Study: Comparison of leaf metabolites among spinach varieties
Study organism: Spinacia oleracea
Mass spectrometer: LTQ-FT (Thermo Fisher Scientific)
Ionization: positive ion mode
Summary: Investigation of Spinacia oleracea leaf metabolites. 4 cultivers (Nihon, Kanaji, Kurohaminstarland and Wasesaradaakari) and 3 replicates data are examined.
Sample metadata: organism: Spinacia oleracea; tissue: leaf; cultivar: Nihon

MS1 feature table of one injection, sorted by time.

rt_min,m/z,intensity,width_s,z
12.08,223.106,3.2e4,10,-
12.08,199.192,1.9e4,10,-
12.17,377.041,3.3e4,7,-
12.17,610.211,1.4e4,21,-
12.20,380.032,4.2e4,34,-
12.26,1495.730,4.2e4,15,-
12.26,380.300,3.8e4,14,-
12.26,132.101,1.6e4,10,-
12.31,412.217,3.0e4,10,-
12.31,522.378,1.7e4,14,-
12.31,249.206,1.1e4,17,-
12.34,609.267,2.1e4,37,-
12.40,266.232,2.7e4,10,-
12.43,304.640,1.1e4,16,-
12.46,540.611,2.2e4,8,3
12.46,249.206,1.8e4,10,-
12.46,610.210,1.1e4,16,-
12.46,143.118,9.7e3,16,-
12.49,381.035,9.9e3,21,-
12.49,294.263,9.2e3,21,-
12.54,377.041,2.5e4,20,-
12.54,612.207,1.4e4,25,-
12.60,1139.648,1.1e4,18,-
12.60,198.185,8.9e3,25,-
12.70,249.206,1.5e4,29,-
12.70,416.118,1.5e4,9,-
12.70,538.126,8.1e3,14,-
12.70,609.299,5.6e3,21,-
12.73,236.184,1.9e4,54,-
12.78,266.232,3.4e4,25,-
12.78,168.102,1.3e4,10,-
12.78,553.261,8.5e3,10,-
12.78,380.024,3.9e3,14,-
12.81,359.749,9.7e3,20,-
12.81,279.159,5.4e3,14,-
12.84,469.353,2.4e4,32,-
12.84,391.284,1.6e4,50,-
12.84,394.322,8.6e3,16,-
12.84,430.191,6.6e3,11,-
12.84,375.952,4.7e3,14,-
12.87,380.032,4.2e4,36,-
12.90,199.191,3.8e4,10,-
12.90,143.118,1.2e4,13,-
12.95,433.364,4.8e4,9,-
12.95,377.041,3.1e4,20,-
12.95,198.185,1.4e4,24,-
13.00,199.189,2.0e4,8,-
13.03,266.232,3.5e4,19,-
13.03,209.128,2.1e4,25,-
13.03,168.102,1.5e4,8,-
13.06,376.042,1.0e4,20,-
13.09,538.127,2.4e4,7,-
13.09,394.170,1.9e4,12,-
13.09,224.185,1.5e4,30,-
13.12,195.087,1.0e4,42,-
13.15,811.918,2.2e4,132,-
13.18,143.118,8.5e3,20,-
13.26,430.191,3.2e4,7,-
13.26,377.041,2.4e4,9,1
13.26,376.045,4.0e3,16,-
13.29,424.181,3.9e4,8,-
13.29,391.284,1.3e4,9,-
13.29,267.236,8.1e3,14,-
13.33,478.137,1.8e4,6,-
13.33,810.899,1.3e4,33,-
13.33,142.097,8.6e3,28,-
13.36,379.038,2.3e4,43,-
13.36,469.353,1.9e4,92,-
13.36,324.207,8.3e3,83,-
13.39,266.232,3.8e4,12,-
13.39,209.128,3.6e4,6,-
13.39,377.041,2.9e4,13,-
13.39,249.206,1.5e4,52,-
13.39,810.433,8.3e3,12,-
13.39,610.210,7.3e3,24,-
13.42,188.019,5.9e3,24,-
13.46,470.357,1.0e4,83,-
13.46,382.029,6.1e3,20,-
13.49,304.641,1.0e4,64,-
13.49,308.270,6.5e3,10,-
13.52,348.129,1.3e4,10,-
13.55,266.232,3.5e4,7,-
13.55,394.302,9.4e3,19,-
13.58,236.184,2.1e4,28,-
13.61,377.041,2.9e4,9,-
13.61,391.284,1.6e4,60,-
13.61,539.621,9.5e3,45,-
13.61,350.101,9.3e3,14,-
13.61,294.264,8.9e3,60,-
13.64,198.185,1.3e4,43,-
13.64,270.154,1.2e4,12,-
13.69,143.118,1.2e4,41,-
13.69,142.097,1.1e4,38,-
13.72,188.019,7.2e3,31,-
13.72,380.023,5.3e3,56,-
13.75,266.232,3.9e4,14,-
13.75,224.185,1.4e4,16,-
13.75,478.137,1.2e4,7,-
13.75,376.042,1.1e4,22,-
13.75,394.311,7.6e3,22,-
